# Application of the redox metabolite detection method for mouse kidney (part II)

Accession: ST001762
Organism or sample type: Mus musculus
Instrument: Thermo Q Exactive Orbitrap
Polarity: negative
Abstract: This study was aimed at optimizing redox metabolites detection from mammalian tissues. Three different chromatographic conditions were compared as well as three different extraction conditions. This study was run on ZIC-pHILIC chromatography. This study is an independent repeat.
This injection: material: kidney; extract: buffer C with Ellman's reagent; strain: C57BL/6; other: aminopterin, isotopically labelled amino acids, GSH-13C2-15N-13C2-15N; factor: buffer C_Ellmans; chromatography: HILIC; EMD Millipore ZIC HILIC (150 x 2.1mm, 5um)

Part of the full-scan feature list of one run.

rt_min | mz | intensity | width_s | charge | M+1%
8.97 | 111.009 | 1.6e6 | 26 | - | -
9.00 | 171.007 | 3.4e7 | 16 | 1 | 4
9.00 | 245.114 | 1.2e6 | 9 | - | -
9.02 | 318.096 | 5.0e7 | 16 | 1 | 11
9.02 | 432.128 | 3.3e7 | 13 | 1 | 14
9.02 | 381.111 | 1.2e7 | 12 | - | -
9.02 | 256.095 | 7.6e6 | 15 | 1 | 9
9.02 | 197.022 | 6.0e6 | 17 | - | -
9.02 | 608.160 | 5.9e6 | 12 | - | -
9.02 | 557.144 | 5.1e6 | 12 | 1 | 25
9.02 | 226.049 | 1.4e6 | 12 | - | -
9.02 | 428.110 | 1.2e6 | 10 | 1 | 26
9.04 | 174.017 | 1.1e7 | 29 | - | -
9.04 | 175.086 | 1.6e6 | 19 | - | -
9.04 | 85.030 | 1.1e6 | 47 | - | -
9.07 | 175.015 | 5.9e6 | 22 | - | -
9.07 | 609.164 | 1.7e6 | 10 | 1 | 18
9.07 | 603.160 | 1.5e6 | 9 | - | -
9.07 | 382.114 | 1.1e6 | 8 | - | -
9.07 | 125.006 | 1.1e6 | 6 | - | -
9.07 | 350.049 | 1.0e6 | 19 | - | -
9.09 | 346.056 | 5.3e7 | 14 | 1 | 11
9.09 | 522.088 | 2.0e7 | 12 | 1 | 19
9.09 | 175.017 | 1.3e7 | 14 | - | -
9.09 | 394.965 | 3.9e6 | 4 | - | -
9.09 | 71.014 | 2.4e6 | 31 | - | -
9.09 | 693.122 | 1.1e6 | 7 | - | -
9.11 | 471.071 | 8.7e6 | 12 | 1 | 14
9.12 | 373.039 | 4.0e6 | 17 | - | -
9.12 | 302.035 | 3.2e6 | 16 | - | -
9.12 | 113.024 | 3.1e6 | 26 | - | -
9.14 | 351.057 | 9.1e7 | 20 | 1 | 14
9.14 | 175.025 | 2.1e9 | 22 | 1 | 7
9.14 | 115.004 | 3.2e7 | 20 | 1 | 4
9.14 | 87.009 | 5.9e6 | 20 | - | -
9.14 | 127.004 | 1.4e6 | 20 | - | -
9.14 | 99.009 | 1.3e6 | 39 | - | -
9.14 | 112.988 | 1.1e6 | 28 | - | -
9.14 | 79.957 | 1.0e6 | 6 | - | -
9.16 | 124.007 | 1.6e8 | 20 | 1 | 2
9.16 | 300.040 | 7.0e7 | 16 | 1 | 8
9.16 | 394.965 | 2.0e7 | 3 | 1 | 19
9.16 | 257.981 | 4.8e6 | 4 | - | -
9.16 | 358.047 | 3.5e6 | 21 | - | -
9.19 | 175.012 | 3.0e6 | 23 | - | -
9.19 | 322.022 | 2.3e6 | 19 | - | -
9.19 | 197.007 | 1.9e6 | 28 | - | -
9.21 | 359.043 | 1.6e7 | 20 | 1 | 14
9.21 | 249.022 | 9.3e6 | 14 | - | -
9.21 | 406.009 | 2.1e6 | 13 | 1 | 14
9.21 | 271.004 | 2.0e6 | 12 | 1 | 1
9.21 | 839.143 | 1.5e6 | 10 | - | -
9.21 | 302.044 | 1.4e6 | 17 | - | -
9.21 | 175.042 | 1.2e6 | 12 | - | -
9.21 | 499.051 | 1.1e6 | 10 | - | -
9.24 | 124.002 | 1.0e6 | 13 | - | -
9.26 | 838.140 | 3.2e6 | 13 | - | -
9.26 | 787.121 | 1.9e6 | 12 | 1 | 37
9.26 | 125.007 | 1.5e6 | 13 | - | -
9.26 | 456.087 | 1.1e6 | 20 | 1 | 29
9.26 | 127.051 | 9.8e5 | 10 | - | -
9.31 | 145.062 | 1.6e7 | 15 | 1 | 6
9.33 | 662.104 | 1.2e7 | 13 | 1 | 27
9.33 | 540.053 | 5.7e6 | 13 | 1 | 17
9.38 | 385.063 | 2.2e6 | 34 | - | -
9.38 | 131.046 | 1.2e6 | 16 | - | -
9.43 | 195.051 | 4.3e6 | 18 | - | -
9.43 | 394.965 | 2.1e6 | 3 | 1 | 16
9.48 | 324.094 | 1.0e6 | 13 | - | -
9.56 | 102.056 | 1.4e6 | 6 | - | -
9.58 | 128.035 | 5.1e6 | 6 | - | -
9.58 | 394.966 | 1.3e6 | 3 | - | -
9.60 | 277.943 | 2.8e6 | 32 | 1 | 10
9.60 | 110.985 | 2.0e6 | 6 | - | -
9.65 | 331.072 | 1.0e7 | 42 | 1 | 13
9.65 | 168.028 | 2.3e6 | 16 | - | -
9.65 | 315.081 | 1.7e6 | 10 | 1 | 13
9.68 | 174.041 | 5.0e6 | 13 | 1 | 7
9.70 | 146.046 | 1.2e8 | 13 | 1 | 6
9.70 | 128.035 | 8.3e6 | 10 | 1 | 6
9.70 | 102.056 | 3.6e6 | 6 | - | -
9.70 | 216.052 | 9.8e5 | 16 | - | -
9.73 | 307.115 | 1.5e6 | 12 | 1 | 9
9.73 | 390.081 | 1.4e6 | 12 | - | -
9.75 | 214.049 | 4.3e7 | 15 | 1 | 6
9.75 | 132.030 | 2.2e7 | 6 | - | -
9.75 | 74.025 | 2.6e6 | 18 | - | -
9.82 | 504.058 | 2.6e6 | 13 | - | -
9.85 | 132.030 | 4.1e7 | 12 | 1 | 5
9.85 | 503.055 | 1.4e7 | 13 | - | -
9.85 | 153.997 | 8.9e6 | 15 | 1 | 6
9.85 | 244.059 | 8.1e6 | 12 | 1 | 8
9.85 | 304.061 | 7.9e6 | 13 | 1 | 11
9.85 | 558.066 | 4.5e6 | 13 | 1 | 19
9.85 | 481.039 | 3.6e6 | 14 | 2 | 33
9.85 | 381.543 | 2.7e6 | 13 | 2 | 27
9.85 | 135.030 | 1.9e6 | 46 | - | -
9.85 | 251.024 | 1.2e6 | 13 | 2 | 22
9.85 | 386.063 | 1.1e6 | 8 | 1 | 12
9.85 | 505.050 | 1.1e6 | 13 | 1 | 36
9.85 | 143.108 | 1.1e6 | 32 | 1 | 11
9.87 | 96.970 | 5.1e6 | 10 | - | -
9.87 | 182.059 | 5.0e6 | 12 | 1 | 6
9.87 | 78.959 | 1.0e6 | 18 | - | -
9.89 | 320.357 | 1.5e6 | 13 | - | -
9.90 | 347.039 | 3.3e6 | 3 | 1 | 12
9.90 | 124.007 | 2.9e6 | 6 | - | -
9.90 | 394.965 | 2.7e6 | 3 | 1 | 17
9.90 | 385.063 | 2.3e6 | 4 | - | -
9.90 | 446.034 | 2.0e6 | 15 | 1 | 15
9.90 | 87.009 | 1.5e6 | 19 | - | -
9.90 | 351.057 | 1.0e6 | 4 | - | -
9.92 | 304.044 | 1.3e6 | 10 | 1 | 7
9.97 | 343.020 | 3.2e6 | 8 | 1 | 8
9.97 | 171.006 | 4.0e7 | 15 | 1 | 4
9.97 | 363.034 | 7.6e6 | 10 | 1 | 11
9.97 | 270.932 | 9.9e5 | 10 | 1 | 9
9.99 | 381.044 | 2.2e6 | 10 | - | -
10.00 | 229.012 | 4.2e6 | 13 | 1 | 7
10.02 | 426.022 | 7.5e6 | 13 | 1 | 11
10.02 | 394.965 | 7.3e6 | 4 | 1 | 17
10.03 | 94.981 | 7.0e6 | 19 | - | -
10.03 | 116.929 | 1.3e6 | 16 | - | -
10.03 | 157.123 | 1.0e6 | 608 | - | -
10.07 | 117.019 | 2.6e7 | 14 | 1 | 4
10.07 | 148.033 | 1.3e6 | 25 | 1 | 18
10.07 | 73.029 | 1.3e6 | 14 | - | -
10.11 | 606.075 | 6.5e6 | 13 | 1 | 21
10.11 | 323.029 | 5.4e6 | 13 | 1 | 9
10.11 | 298.070 | 3.1e6 | 12 | 1 | 11
10.11 | 99.009 | 1.5e6 | 28 | - | -
10.11 | 165.041 | 1.4e6 | 47 | - | -
10.12 | 313.044 | 2.6e6 | 13 | 1 | 10
10.12 | 409.043 | 1.6e6 | 19 | - | -
10.14 | 147.030 | 2.1e7 | 26 | - | -
10.14 | 383.047 | 3.5e6 | 23 | - | -
10.14 | 274.104 | 2.8e6 | 12 | 1 | 9
10.14 | 203.067 | 1.3e6 | 15 | 1 | 8
10.14 | 419.068 | 1.1e6 | 20 | 1 | 16
10.16 | 302.534 | 2.1e6 | 13 | 2 | 20
10.16 | 391.033 | 1.0e6 | 23 | 1 | 14
10.18 | 191.020 | 2.6e7 | 31 | 1 | 7
10.18 | 129.019 | 1.4e7 | 28 | 1 | 5
10.18 | 209.030 | 5.1e6 | 25 | 1 | 7
10.18 | 401.058 | 3.3e6 | 21 | - | -
10.18 | 487.100 | 2.4e6 | 13 | 1 | 15
10.21 | 87.009 | 3.7e6 | 24 | - | -
10.21 | 111.009 | 1.9e6 | 17 | 1 | 6
10.21 | 164.057 | 1.2e6 | 23 | - | -
10.25 | 460.115 | 1.7e6 | 17 | 1 | 20
10.29 | 163.025 | 1.7e6 | 24 | 1 | 5
10.29 | 75.009 | 1.1e6 | 20 | - | -
10.30 | 253.050 | 1.3e6 | 13 | 1 | 8
10.39 | 173.016 | 1.2e6 | 15 | 2 | 11
10.41 | 347.040 | 1.3e7 | 13 | 1 | 10
10.43 | 394.965 | 1.7e6 | 4 | 1 | 15
10.50 | 229.012 | 1.3e6 | 15 | - | -
10.50 | 445.017 | 1.2e6 | 9 | 1 | 11
10.54 | 78.959 | 5.3e6 | 9 | - | -
10.54 | 105.019 | 3.2e6 | 17 | 1 | 4
10.54 | 134.018 | 1.2e6 | 9 | - | -
10.57 | 140.012 | 2.2e7 | 15 | 1 | 2
10.59 | 260.125 | 2.0e6 | 14 | 1 | 11
10.61 | 133.014 | 3.1e7 | 15 | - | -
10.61 | 194.947 | 1.8e7 | 13 | 1 | 0
10.61 | 176.936 | 9.3e6 | 13 | - | -
10.61 | 237.989 | 4.6e6 | 12 | - | -
10.61 | 292.923 | 3.1e6 | 10 | - | -
10.61 | 115.004 | 2.7e6 | 15 | 1 | 5
10.61 | 259.022 | 1.6e6 | 13 | 1 | 6
10.61 | 314.905 | 1.1e6 | 17 | - | -
10.65 | 261.948 | 1.4e6 | 17 | 1 | 9
10.67 | 312.060 | 3.0e6 | 13 | 1 | 11
10.72 | 349.022 | 1.1e6 | 9 | 1 | 9
10.76 | 136.033 | 3.6e6 | 9 | - | -
10.76 | 629.137 | 1.2e6 | 12 | 1 | 20
10.79 | 288.120 | 1.3e6 | 12 | 1 | 10
10.83 | 152.986 | 2.7e6 | 19 | 1 | 4
10.86 | 207.015 | 3.3e7 | 22 | 1 | 7
10.86 | 179.056 | 2.7e7 | 19 | 1 | 7
10.86 | 94.981 | 6.0e6 | 13 | - | -
10.86 | 289.033 | 1.8e6 | 13 | 1 | 9
10.88 | 423.023 | 3.7e7 | 17 | 1 | 14
10.88 | 422.027 | 9.0e6 | 17 | - | -
10.88 | 255.075 | 1.1e6 | 14 | 1 | 6
10.90 | 135.030 | 1.0e8 | 24 | 1 | 4
10.92 | 387.118 | 3.0e6 | 13 | 1 | 16
10.92 | 445.053 | 2.5e6 | 13 | 1 | 13
10.92 | 415.037 | 1.7e6 | 18 | - | -
10.94 | 143.108 | 1.0e6 | 41 | - | -
11.01 | 565.049 | 4.2e6 | 14 | 1 | 17
11.08 | 393.009 | 1.2e6 | 18 | 1 | 11
11.15 | 362.051 | 1.1e7 | 13 | 1 | 10
11.15 | 356.099 | 5.6e6 | 13 | 1 | 17
11.19 | 143.108 | 9.9e5 | 13 | - | -
11.22 | 742.071 | 1.4e6 | 15 | 1 | 25
11.22 | 309.506 | 1.2e6 | 11 | 1 | 5
11.26 | 184.986 | 2.5e6 | 24 | 1 | 4
11.30 | 259.022 | 1.3e6 | 13 | 1 | 5
11.37 | 275.088 | 6.3e6 | 12 | 1 | 11
11.40 | 88.988 | 1.7e6 | 11 | - | -
11.44 | 241.059 | 1.5e7 | 16 | 1 | 6
11.44 | 168.981 | 1.8e6 | 15 | 1 | 3
11.48 | 146.046 | 2.8e6 | 13 | 1 | 5
11.48 | 190.036 | 1.1e6 | 15 | 1 | 8
11.55 | 165.041 | 1.0e6 | 41 | - | -
11.62 | 88.988 | 1.8e7 | 20 | - | -
11.66 | 94.981 | 5.1e6 | 20 | - | -
11.69 | 288.950 | 1.9e6 | 17 | - | -
11.69 | 200.965 | 1.4e6 | 15 | 1 | 5
11.69 | 210.972 | 1.3e6 | 22 | - | -
11.69 | 254.982 | 1.1e6 | 20 | 1 | 7
11.80 | 143.108 | 1.0e6 | 13 | - | -
11.87 | 96.960 | 4.3e6 | 11 | - | -
11.87 | 186.004 | 1.0e6 | 20 | 1 | 8
11.91 | 96.970 | 1.4e6 | 24 | - | -
11.98 | 191.020 | 4.5e6 | 13 | 1 | 7
12.02 | 175.025 | 1.1e7 | 20 | 1 | 7
12.02 | 213.982 | 1.5e6 | 28 | 1 | 14
12.06 | 123.999 | 3.8e6 | 13 | - | -
12.06 | 157.014 | 1.4e6 | 13 | - | -
12.09 | 106.996 | 5.6e6 | 9 | - | -
12.13 | 200.986 | 1.1e6 | 26 | - | -
12.16 | 152.989 | 9.1e6 | 24 | 1 | 4
12.16 | 122.991 | 2.5e6 | 24 | 1 | 7
12.16 | 108.004 | 1.9e6 | 24 | - | -
12.16 | 197.977 | 1.8e6 | 22 | - | -
12.16 | 219.968 | 1.3e6 | 24 | - | -
12.16 | 143.108 | 1.3e6 | 37 | - | -
12.20 | 197.987 | 2.9e8 | 24 | 1 | 7
12.20 | 153.997 | 2.2e7 | 24 | 1 | 6
12.20 | 106.996 | 6.5e6 | 11 | 1 | 7
12.20 | 98.490 | 1.2e6 | 20 | - | -
12.24 | 197.994 | 1.5e6 | 24 | - | -
12.24 | 198.986 | 1.4e6 | 24 | - | -
12.35 | 94.981 | 5.1e6 | 17 | - | -
12.56 | 94.981 | 5.0e6 | 42 | - | -
12.60 | 198.004 | 2.7e6 | 42 | 1 | 9
12.64 | 216.015 | 1.1e6 | 22 | 1 | 7
12.71 | 394.966 | 1.1e6 | 4 | 1 | 17
12.75 | 129.019 | 1.7e6 | 26 | 1 | 6
12.78 | 579.028 | 2.9e6 | 13 | 1 | 16
12.89 | 394.966 | 9.9e5 | 4 | - | -
13.36 | 116.929 | 1.3e6 | 17 | - | -
13.44 | 94.981 | 4.7e6 | 11 | - | -
13.69 | 116.929 | 1.5e6 | 20 | - | -
13.76 | 394.965 | 4.3e6 | 4 | 1 | 15
13.76 | 100.986 | 1.1e6 | 35 | - | -
13.84 | 172.958 | 1.9e6 | 88 | - | -
13.84 | 116.929 | 1.7e6 | 9 | - | -
14.06 | 145.098 | 1.4e6 | 24 | 1 | 8
14.26 | 117.929 | 1.0e6 | 7 | - | -
14.31 | 195.906 | 1.1e6 | 234 | - | -
14.31 | 272.883 | 1.0e6 | 185 | - | -
14.36 | 100.986 | 9.8e5 | 12 | - | -
14.38 | 394.965 | 1.9e6 | 3 | - | -
14.51 | 194.906 | 6.9e6 | 241 | - | -
14.51 | 117.929 | 1.1e6 | 12 | - | -
14.73 | 116.929 | 1.0e7 | 202 | - | -
14.73 | 94.981 | 4.9e6 | 82 | - | -
14.73 | 173.104 | 3.8e6 | 24 | 1 | 6
14.73 | 410.960 | 2.4e6 | 22 | 1 | 18
14.73 | 117.929 | 1.2e6 | 22 | - | -
15.10 | 117.929 | 1.1e6 | 4 | - | -
15.23 | 117.929 | 1.0e6 | 9 | - | -
15.35 | 117.929 | 1.0e6 | 7 | - | -
15.53 | 117.929 | 1.0e6 | 4 | - | -
16.03 | 117.929 | 1.0e6 | 7 | - | -
16.20 | 94.981 | 4.0e6 | 18 | - | -
16.28 | 100.986 | 9.7e5 | 12 | - | -
16.40 | 117.929 | 1.0e6 | 12 | - | -
16.70 | 94.981 | 4.0e6 | 36 | - | -
16.82 | 394.965 | 2.7e6 | 30 | 1 | 15
16.93 | 94.981 | 3.8e6 | 36 | - | -
17.50 | 94.981 | 3.6e6 | 6 | - | -
17.53 | 116.929 | 6.2e6 | 100 | - | -
18.72 | 100.986 | 1.1e6 | 7 | - | -
19.02 | 100.986 | 1.4e6 | 6 | - | -
19.32 | 100.986 | 9.4e6 | 9 | - | -
19.35 | 122.968 | 6.9e6 | 9 | - | -
19.52 | 347.886 | 2.2e6 | 42 | - | -
19.52 | 367.882 | 2.0e6 | 42 | - | -
19.52 | 440.861 | 1.9e6 | 44 | - | -
19.52 | 824.729 | 1.5e6 | 39 | - | -
19.55 | 143.108 | 1.0e6 | 48 | - | -
19.62 | 930.693 | 1.1e6 | 37 | - | -
19.62 | 718.764 | 9.7e5 | 37 | - | -
19.67 | 100.986 | 2.0e7 | 21 | - | -
19.67 | 94.981 | 3.4e6 | 19 | - | -
19.70 | 400.868 | 5.4e6 | 42 | 1 | 5
19.70 | 294.904 | 3.8e6 | 39 | - | -
19.70 | 144.975 | 3.3e6 | 24 | 1 | 3
19.70 | 612.799 | 1.8e6 | 40 | 1 | 10
19.72 | 122.968 | 2.0e7 | 33 | 1 | 1
19.72 | 188.939 | 1.4e7 | 31 | - | -
19.72 | 228.932 | 1.0e7 | 31 | - | -
19.72 | 140.978 | 8.4e6 | 34 | - | -
19.72 | 206.950 | 5.3e6 | 31 | - | -
19.72 | 334.896 | 4.1e6 | 42 | 1 | 4
19.72 | 162.960 | 3.5e6 | 31 | - | -
19.72 | 184.968 | 3.1e6 | 34 | - | -
19.72 | 312.914 | 1.3e6 | 37 | - | -
19.72 | 84.009 | 1.1e6 | 16 | - | -
19.75 | 166.957 | 2.3e6 | 36 | - | -
19.80 | 268.924 | 1.4e6 | 36 | - | -
19.80 | 506.832 | 1.2e6 | 43 | 1 | 9
19.92 | 94.981 | 3.5e6 | 7 | - | -
19.97 | 116.929 | 2.0e6 | 7 | - | -
19.97 | 138.942 | 1.1e6 | 7 | - | -
20.02 | 416.842 | 1.2e6 | 9 | 1 | 8
20.07 | 244.906 | 1.3e6 | 12 | 1 | 2
20.07 | 310.878 | 9.8e5 | 12 | - | -
20.10 | 204.913 | 2.3e6 | 15 | 1 | 3
20.15 | 260.880 | 1.1e6 | 12 | 1 | 3
20.17 | 138.942 | 2.5e6 | 9 | 1 | 1
20.25 | 72.970 | 3.1e6 | 6 | - | -
20.25 | 220.887 | 2.3e6 | 36 | 1 | 3
20.30 | 118.958 | 9.9e5 | 4 | - | -
20.35 | 72.970 | 3.9e6 | 9 | - | -
20.42 | 116.960 | 1.7e7 | 19 | - | -
20.47 | 94.981 | 3.1e6 | 10 | - | -
20.47 | 118.958 | 1.2e6 | 10 | - | -
20.47 | 138.942 | 1.2e6 | 13 | - | -
20.52 | 72.970 | 4.1e6 | 4 | - | -
20.54 | 116.960 | 1.8e7 | 24 | - | -
20.54 | 198.905 | 2.0e6 | 34 | - | -
20.57 | 160.949 | 6.7e6 | 43 | 1 | 2
20.57 | 238.859 | 1.0e6 | 33 | 1 | 3
20.62 | 236.861 | 4.7e6 | 33 | 1 | 3
20.62 | 154.915 | 3.4e6 | 36 | 1 | 1
20.62 | 118.958 | 1.4e6 | 10 | - | -
20.62 | 292.828 | 1.2e6 | 33 | 1 | 3
20.74 | 94.981 | 3.0e6 | 9 | - | -
20.84 | 138.941 | 1.4e6 | 6 | - | -
